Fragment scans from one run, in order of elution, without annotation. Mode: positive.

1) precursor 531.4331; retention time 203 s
<masses>193.0850 243.1353 254.1443 284.1284 297.1473 313.1404 365.1897 381.1909 498.2869 499.2564 511.2405 514.2885 529.2415 529.3168</masses>
<heights>31 42 29 29 30 31 28 34 31 28 35 35 100 34</heights>

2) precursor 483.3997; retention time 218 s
<masses>173.1300 231.1039 245.1509 263.1645 317.2045 438.2228 439.2758 449.2368 451.2407 463.2476 465.2629 466.2606 467.2931 481.2595</masses>
<heights>11 11 14 14 18 13 16 15 20 13 19 13 13 100</heights>

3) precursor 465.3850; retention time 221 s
<masses>109.1079 129.0698 149.0231 191.0291 270.1344 321.1578 339.1820 364.2625 408.2867 413.2697 414.2548 449.2129 450.2208 463.2415</masses>
<heights>23 20 17 84 18 18 18 18 19 27 16 50 23 100</heights>

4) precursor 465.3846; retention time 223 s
<masses>94.0781 151.0780 167.0295 191.0307 194.1178 203.1813 215.0736 256.2232 267.1505 283.1266 309.9209 335.8520 449.2157 463.2450</masses>
<heights>11 13 11 25 12 13 11 12 12 12 13 12 22 100</heights>

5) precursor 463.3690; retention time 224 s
<masses>131.0851 136.1194 137.0589 149.0295 177.0847 213.0493 297.0028 311.1901 331.3308 392.2367 395.2549 449.2161 457.2523 461.2323</masses>
<heights>46 44 45 44 54 49 53 58 53 44 77 100 64 78</heights>

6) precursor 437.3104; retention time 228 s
<masses>105.0681 109.0643 147.1213 151.0743 155.0673 160.1205 217.1613 220.0886 266.1107 313.1414 359.2142 361.2399 434.2866 435.2954</masses>
<heights>37 60 36 100 35 34 33 37 34 51 34 35 33 57</heights>

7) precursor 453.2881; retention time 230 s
<masses>105.0680 145.1032 147.1115 185.1255 202.1612 225.9989 277.1550 285.1756 316.2296 409.7593 416.0303 419.2427 421.2414 451.2856</masses>
<heights>42 43 64 50 46 62 46 45 46 46 46 54 43 100</heights>

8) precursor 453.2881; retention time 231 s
<masses>95.0474 151.0789 191.1117 235.1150 238.1255 245.0842 273.2170 325.1481 351.0059 377.2111 383.2327 394.7862 413.2569 423.3634</masses>
<heights>69 64 69 78 65 71 70 68 68 65 78 77 100 74</heights>

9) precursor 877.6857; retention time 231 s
<masses>437.1937 438.1946 439.1999</masses>
<heights>100 27 10</heights>

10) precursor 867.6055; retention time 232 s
<masses>159.1147 191.0634 193.8431 373.1451 378.9367 437.1912 438.1997 453.1660 454.1705 455.1574 459.2325 606.7534 808.0912 814.1458</masses>
<heights>8 8 6 7 6 28 13 100 36 12 9 7 7 6</heights>

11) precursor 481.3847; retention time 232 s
<masses>119.0822 122.0712 141.1468 214.0755 245.1568 283.1596 353.1975 365.1723 383.1820 463.2392 465.2634 466.2773 479.2354 479.2731</masses>
<heights>68 77 78 96 73 83 73 91 71 100 71 74 92 100</heights>

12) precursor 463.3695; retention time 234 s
<masses>134.0470 151.0837 153.0516 173.0301 178.1371 192.1208 207.0335 272.1062 273.2180 341.0822 425.2682 426.2744 446.2611 461.2361</masses>
<heights>60 53 44 51 48 55 50 56 46 53 75 46 54 100</heights>

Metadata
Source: Cyanobacteria
Acquired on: maXis
Preparation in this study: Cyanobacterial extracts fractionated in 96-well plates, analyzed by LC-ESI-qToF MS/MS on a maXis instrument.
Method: LC-ESI-qToF MS/MS, maXis
Study: Cyanobacteria
Repository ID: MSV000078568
